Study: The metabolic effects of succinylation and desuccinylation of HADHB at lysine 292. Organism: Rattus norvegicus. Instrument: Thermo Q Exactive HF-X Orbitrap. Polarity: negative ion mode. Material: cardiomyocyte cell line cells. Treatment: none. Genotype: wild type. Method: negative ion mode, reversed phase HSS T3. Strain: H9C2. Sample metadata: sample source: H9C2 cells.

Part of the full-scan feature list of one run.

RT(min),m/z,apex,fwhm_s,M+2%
5.47,207.102,7.6e5,9,-
5.47,457.247,6.6e5,7,-
5.47,172.079,6.2e5,4,-
5.48,447.282,4.9e6,4,30
5.48,471.325,2.8e6,3,-
5.48,209.118,2.5e6,7,-
5.48,493.310,2.1e6,3,-
5.48,280.137,8.8e5,12,-
5.48,469.261,7.9e5,3,-
5.48,158.126,5.8e5,38,-
5.49,234.976,4.2e6,65,-
5.49,173.117,3.9e6,6,-
5.49,143.049,2.6e6,4,-
5.49,180.030,9.2e5,12,-
5.49,212.927,5.5e5,27,-
5.49,193.099,5.1e5,8,-
5.49,479.295,5.1e5,26,-
5.49,789.618,5.1e5,11,-
5.49,842.593,4.8e5,11,-
5.49,212.910,4.7e5,8,-
5.49,186.121,4.6e5,5,-
5.51,263.128,6.5e6,4,-
5.51,602.312,1.4e6,15,-
5.51,359.165,1.4e6,5,-
5.51,789.606,7.3e5,6,-
5.51,282.966,6.8e5,25,-
5.51,177.040,6.6e5,41,-
5.51,206.063,5.0e5,4,-
5.52,165.091,1.5e6,5,-
5.52,211.096,1.1e6,6,-
5.52,219.139,6.8e5,4,-
5.53,155.107,2.9e6,4,-
5.53,352.226,2.0e6,4,-
5.53,345.047,1.8e6,14,-
5.53,297.170,6.3e5,26,-
5.54,256.191,3.5e6,3,-
5.54,301.165,2.7e6,6,-
5.54,346.055,7.7e5,73,-
5.54,489.213,7.7e5,13,-
5.56,141.091,6.2e6,5,-
5.56,291.124,3.4e6,4,-
5.56,297.088,3.2e6,3,-
5.56,125.023,2.5e6,5,-
5.56,343.115,1.6e6,4,-
5.56,336.127,1.5e6,6,-
5.56,207.066,1.4e6,4,-
5.56,191.107,1.4e6,4,-
5.56,299.086,8.8e5,3,-
5.56,359.088,7.8e5,3,-
5.56,299.130,7.7e5,4,-
5.56,323.148,5.9e5,6,-
5.56,194.988,5.4e5,26,-
5.57,308.198,3.9e6,4,-
5.57,325.165,1.4e6,5,-
5.57,437.289,6.0e5,22,-
5.57,536.298,6.0e5,10,-
5.57,132.029,5.1e5,10,-
5.58,327.217,2.2e6,8,-
5.58,248.080,7.0e5,23,-
5.58,521.269,5.9e5,27,-
5.58,165.074,4.8e5,27,-
5.59,179.070,1.7e6,6,-
5.59,351.034,1.4e6,4,-
5.59,206.117,1.0e6,4,-
5.59,271.191,6.7e5,18,-
5.59,205.087,6.1e5,7,-
5.61,287.223,2.3e6,10,-
5.61,315.057,1.9e6,4,-
5.61,759.562,6.5e5,8,-
5.61,279.232,4.6e5,18,-
5.62,215.164,4.0e6,6,-
5.62,197.060,2.4e6,4,-
5.62,305.082,1.2e6,3,-
5.62,209.107,5.0e5,5,-
5.62,526.223,4.7e5,8,-
5.63,166.050,5.9e6,9,-
5.63,231.160,8.5e5,5,-
5.63,193.123,5.3e5,8,-
5.64,231.102,2.0e6,5,-
5.64,299.025,1.5e6,16,-
5.64,358.206,5.3e5,8,-
5.66,237.148,4.5e6,4,-
5.66,125.096,1.7e6,4,-
5.66,373.044,1.6e6,12,-
5.66,221.118,1.5e6,6,-
5.66,223.133,1.5e6,19,-
5.66,236.140,7.6e5,4,-
5.66,95.024,6.3e5,76,-
5.66,115.920,4.9e5,26,-
5.66,195.102,4.8e5,6,-
5.66,273.152,4.6e5,4,-
5.67,314.161,3.2e6,4,-
5.67,251.113,1.3e6,4,-
5.67,506.324,7.7e5,20,-
5.67,235.097,6.5e5,22,-
5.67,297.132,6.5e5,4,-
5.67,299.186,6.3e5,26,-
5.68,191.071,1.2e6,3,-
5.68,195.912,6.3e5,3,-
5.68,186.121,5.5e5,12,-
